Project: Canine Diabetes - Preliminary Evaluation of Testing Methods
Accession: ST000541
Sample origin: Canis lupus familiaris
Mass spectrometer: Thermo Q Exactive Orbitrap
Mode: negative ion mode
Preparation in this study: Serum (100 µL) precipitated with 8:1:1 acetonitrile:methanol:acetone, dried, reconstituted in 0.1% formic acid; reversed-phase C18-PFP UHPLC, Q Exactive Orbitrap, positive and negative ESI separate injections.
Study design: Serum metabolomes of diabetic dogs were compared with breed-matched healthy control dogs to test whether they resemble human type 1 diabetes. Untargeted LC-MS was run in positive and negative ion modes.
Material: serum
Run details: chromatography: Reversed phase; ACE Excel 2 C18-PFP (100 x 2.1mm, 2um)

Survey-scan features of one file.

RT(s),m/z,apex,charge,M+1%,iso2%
808,590.3462,1.2e6,1,33,7
812,277.1443,1.2e6,1,20,3
813,540.3304,3.3e7,1,28,6
814,612.2608,1.4e6,1,42,12
814,608.3179,1.2e6,1,30,8
814,530.3020,1.1e6,-,-,-
814,106.0409,1.9e6,-,-,-
815,566.3461,1.5e6,1,33,7
818,478.2938,2.1e6,1,27,-
825,566.3460,1.3e7,1,30,6
825,638.2766,8.1e5,1,41,13
825,634.3336,7.3e5,1,29,7
835,319.2276,1.4e6,1,22,3
839,221.1545,9.4e5,1,16,1
845,554.3461,1.7e6,1,30,6
852,233.1545,9.8e5,1,18,1
860,239.0674,1.1e6,1,11,1
867,299.2590,9.0e5,1,21,3
867,568.3618,3.4e6,1,29,7
869,480.3095,3.1e6,1,26,5
875,299.2590,7.7e5,1,19,3
879,568.3618,2.2e7,1,31,6
879,640.2923,1.8e6,1,41,-
879,636.3494,8.0e5,1,35,8
879,558.3334,6.9e5,-,-,-
889,239.0595,7.0e5,-,-,-
892,830.5918,1.0e6,-,-,-
902,83.0246,8.2e5,-,-,-
914,250.1446,3.5e6,1,15,1
920,106.0409,5.5e6,-,-,-
921,118.9268,1.2e6,-,-,-
933,83.0246,7.5e5,-,-,-
937,184.9158,8.5e5,-,-,-
940,239.0594,6.7e5,-,-,-
943,114.9342,2.4e6,-,-,-
944,327.2327,7.7e5,1,26,4
946,216.8535,1.5e6,-,-,-
946,106.0409,4.3e6,1,5,-
950,116.9285,4.6e7,-,-,-
950,134.8947,8.7e6,-,-,-
950,136.8916,3.0e6,-,-,-
950,135.8947,9.9e5,-,-,-
951,117.9286,5.3e6,-,-,-
957,118.9267,1.2e6,-,-,-
959,303.2327,4.0e6,1,21,3
961,106.0409,4.1e6,-,-,-
970,106.0409,5.5e6,1,6,-
970,83.0246,7.3e5,1,4,-
984,106.0409,4.5e6,1,5,-
1001,854.5919,1.5e6,-,-,-
1006,855.5950,7.7e5,-,-,-
1007,118.9268,1.2e6,-,-,-
1011,145.9233,8.7e5,-,-,-
1012,100.9334,7.0e6,-,-,-
1012,830.5918,1.3e6,-,-,-
1013,101.9335,9.3e5,-,-,-
1013,144.9234,7.9e6,-,-,-
1014,132.8679,1.6e6,-,-,-
1014,160.9353,1.2e6,-,-,-
1019,192.9286,1.0e6,-,-,-
1019,112.9856,7.8e6,-,-,-
1019,146.9231,1.1e6,-,-,-
1020,115.9208,1.4e6,-,-,-
1020,831.5952,6.6e5,-,-,-
1021,121.0519,6.7e5,-,-,-
1022,95.0247,9.8e5,1,5,4
1022,147.0675,7.6e5,1,7,-
1022,123.0313,7.6e5,1,2,30
1022,134.0598,7.5e5,1,5,-
1022,108.0565,7.0e5,1,7,-
1022,131.0363,2.5e7,1,6,-
1022,83.0246,2.4e7,1,3,-
1022,106.0409,1.5e7,1,5,1
1022,92.0250,1.0e7,1,4,-
1022,90.0094,9.2e6,1,4,-
1022,117.0207,7.2e6,1,6,-
1022,122.0360,6.0e6,1,5,-
1022,110.0359,4.7e6,1,4,-
1022,118.0411,4.7e6,1,7,28
1022,120.0204,4.6e6,1,5,3
1022,145.0519,4.3e6,1,7,1
1022,133.0519,4.1e6,1,5,-
1022,107.0361,3.6e6,1,4,15
1022,105.0331,3.3e6,-,-,-
1022,143.0362,2.9e6,-,-,-
1022,119.0488,2.7e6,1,6,3
1022,147.0312,2.4e6,1,5,-
1022,108.0202,2.3e6,1,5,-
1022,170.0472,2.2e6,1,2,-
1022,158.0471,2.2e6,-,-,-
1022,157.0518,2.1e6,-,-,-
1022,104.0252,2.0e6,1,6,15
1022,172.0628,2.0e6,1,4,1
1022,134.0360,1.8e6,1,5,6
1022,99.0197,1.7e6,-,-,-
1022,121.0281,1.6e6,-,-,-
1022,156.0316,1.5e6,1,4,-
1022,120.0566,1.5e6,1,8,-
1022,149.0467,1.5e6,1,5,2
1022,93.0091,1.4e6,1,5,-
1022,119.0364,1.2e6,1,6,-
1022,184.0627,1.0e6,-,-,-
1022,132.0566,1.0e6,-,-,-
1022,124.0152,1.0e6,1,4,-
1022,161.0468,9.7e5,1,2,-
1022,159.0675,9.2e5,1,8,-
1022,82.0168,9.2e5,-,-,-
1022,132.0441,8.3e5,-,-,-
1022,135.0312,8.1e5,-,-,-
1022,80.0011,7.9e5,1,2,-
1022,107.0124,7.8e5,-,-,-
1022,174.0420,7.7e5,-,-,-
1022,146.0473,7.7e5,1,7,-
1022,197.0580,6.9e5,-,-,-
1022,182.0472,6.7e5,-,-,-
1022,133.0156,6.7e5,1,5,-
1022,136.0515,6.6e5,1,7,-
1022,130.0285,3.4e6,-,-,-
1022,144.0441,2.9e6,-,-,-
1023,124.0278,7.6e5,-,-,-
1024,169.0520,6.8e5,-,-,-
1024,116.0254,9.9e6,1,6,-
1024,141.0207,3.1e6,1,5,8
1024,130.0410,3.0e6,1,8,-
1024,155.0363,2.1e6,1,6,-
1024,140.0254,2.0e6,1,7,7
1024,129.0333,1.7e6,1,9,-
1024,142.0410,1.4e6,1,4,-
1024,115.0302,1.4e6,-,-,-
1024,118.0047,1.3e6,1,5,-
1024,132.0204,1.2e6,1,5,-
1024,128.0130,1.1e6,1,5,23
1024,119.0251,1.1e6,-,-,-
1024,142.0159,1.0e6,1,6,-
1024,154.0285,8.4e5,-,-,-
1024,167.0362,8.3e5,-,-,-
1025,89.0141,5.3e6,-,-,-
1025,114.0098,2.8e6,1,8,-
1025,103.0174,2.4e6,1,5,1
1025,128.0255,1.8e6,1,7,-
1025,91.0298,1.7e6,-,-,-
1025,117.0331,1.2e6,-,-,-
1025,113.0145,1.2e6,1,7,20
1025,127.0177,1.0e6,1,8,6
1025,107.0249,9.5e5,-,-,-
1025,102.0096,9.0e5,-,-,-
1025,144.0203,8.5e5,1,4,-
1025,88.0063,8.1e5,-,-,-
1025,142.0285,7.8e5,-,-,-
1025,106.0171,7.1e5,1,6,-
1025,165.0206,6.7e5,-,-,-
1025,168.0442,6.5e5,-,-,-
1025,79.0296,7.1e5,1,5,-
